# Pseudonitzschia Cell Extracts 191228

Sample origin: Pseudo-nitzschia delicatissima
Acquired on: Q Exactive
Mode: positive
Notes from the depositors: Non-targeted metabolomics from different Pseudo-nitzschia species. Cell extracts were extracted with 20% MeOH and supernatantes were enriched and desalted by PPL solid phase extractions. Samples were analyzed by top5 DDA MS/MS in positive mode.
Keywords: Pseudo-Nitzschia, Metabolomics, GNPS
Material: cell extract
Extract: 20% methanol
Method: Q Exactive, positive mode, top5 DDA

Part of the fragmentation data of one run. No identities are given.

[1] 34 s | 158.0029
mzs: [125.0024, 106.9921, 97.0079, 78.9975, 158.0025, 130.0077, 148.0181]
intensities: [1000, 777, 380, 181, 32, 13, 11]

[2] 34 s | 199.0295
mzs: [125.0026, 158.0028, 106.9923, 176.0134, 97.0080, 78.9976, 148.0183, 130.0078, 130.0169]
intensities: [1000, 593, 513, 370, 151, 52, 17, 11, 10]

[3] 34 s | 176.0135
mzs: [125.0025, 106.9921, 158.0026, 97.0079, 176.0132, 78.9975, 148.0182, 130.0078, 166.0288]
intensities: [1000, 470, 296, 218, 182, 63, 39, 20, 15]

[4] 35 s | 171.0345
mzs: [130.0167, 148.0179, 148.0273, 97.0080, 102.0223, 88.9531, 130.0081, 120.0236, 112.0065, 120.0325, 107.0011, 84.0119, 78.9976, 88.9907]
intensities: [1000, 288, 258, 198, 185, 174, 163, 131, 115, 113, 73, 50, 45, 44]

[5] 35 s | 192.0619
mzs: [128.0192, 110.0088, 146.0296, 100.0246, 105.0035, 82.0142, 151.0350, 86.9930, 118.0350]
intensities: [1000, 161, 155, 125, 47, 45, 38, 36, 33]

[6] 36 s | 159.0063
mzs: [125.0027, 84.9603, 128.0194, 106.9923, 97.0081, 126.0061, 117.9907, 100.0248, 136.0008, 141.0509, 107.9957, 102.9707, 118.0352, 78.9977]
intensities: [1000, 878, 738, 526, 449, 305, 258, 166, 163, 162, 153, 150, 147, 133]

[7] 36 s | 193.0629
mzs: [129.0206, 128.0195, 147.0311, 107.9603, 111.0099, 101.0256, 146.0299, 100.0248, 110.0091, 152.0366, 151.9498, 106.0044, 169.9604, 119.0361]
intensities: [1000, 367, 207, 150, 106, 92, 73, 47, 42, 42, 39, 39, 35, 30]

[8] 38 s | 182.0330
mzs: [117.9907, 136.0011, 141.0065, 99.9803, 159.0171, 82.9455, 80.9485, 136.0758, 165.0547, 123.0445, 119.0492]
intensities: [1000, 908, 127, 126, 125, 61, 58, 49, 22, 15, 12]

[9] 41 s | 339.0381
mzs: [339.0380, 164.9206, 281.0325, 253.0376, 222.8792, 311.0429, 80.9485, 280.8380, 82.9455, 202.1802, 293.0319, 96.9223, 299.0438, 237.0428]
intensities: [1000, 799, 539, 290, 287, 80, 68, 47, 44, 23, 23, 22, 19, 14]

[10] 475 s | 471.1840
mzs: [471.1823, 295.1152, 285.0941, 209.0783, 199.0576, 371.1320, 367.1353, 195.0628, 101.0600, 123.0415, 313.2140, 419.9971, 181.0831, 313.1807]
intensities: [1000, 360, 288, 143, 104, 94, 54, 49, 30, 29, 23, 19, 18, 18]

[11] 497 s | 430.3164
mzs: [142.1591, 430.3164, 202.1802, 100.1126, 113.0600]
intensities: [1000, 583, 531, 242, 146]

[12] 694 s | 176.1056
mzs: [135.0791, 176.1056, 134.0713, 94.0530, 82.0531, 153.0896, 108.0685, 95.0608, 93.0452, 109.0399, 161.0822, 120.0558, 136.0742, 96.0449]
intensities: [1000, 478, 421, 116, 89, 57, 43, 42, 39, 24, 19, 16, 15, 13]

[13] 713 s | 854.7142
mzs: [382.4044, 361.1927, 417.2553, 473.3179, 305.1300, 249.0674]
intensities: [1000, 420, 220, 157, 151, 50]

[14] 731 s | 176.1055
mzs: [135.0790, 176.1056, 134.0713, 94.0530, 82.0531, 153.0895, 95.0608, 93.0452, 108.0685, 109.0399, 136.0742, 161.0820, 120.0557, 96.0449]
intensities: [1000, 486, 414, 111, 83, 56, 42, 41, 41, 24, 21, 18, 16, 13]

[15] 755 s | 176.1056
mzs: [135.0789, 176.1055, 134.0713, 94.0529, 82.0530, 153.0895, 108.0684, 95.0607, 93.0451, 109.0398, 161.0820, 120.0557, 136.0742, 96.0448]
intensities: [1000, 458, 444, 118, 85, 55, 49, 45, 38, 24, 20, 18, 17, 12]

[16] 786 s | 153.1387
mzs: [153.1383, 89.0023, 112.0180, 117.9596, 101.0113, 135.9699, 98.0076, 100.0145, 140.9753, 79.9970, 88.0047, 118.9673, 92.0062, 111.0204]
intensities: [1000, 519, 353, 167, 128, 91, 83, 59, 59, 57, 33, 25, 20, 18]

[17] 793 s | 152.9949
mzs: [89.0025, 111.9687, 112.0183, 98.0077, 129.9791, 117.9598, 100.0148, 101.0115, 135.9702, 88.0048, 88.9529, 140.9756, 79.9971, 152.9949]
intensities: [1000, 875, 438, 332, 325, 248, 181, 170, 158, 128, 127, 104, 82, 78]
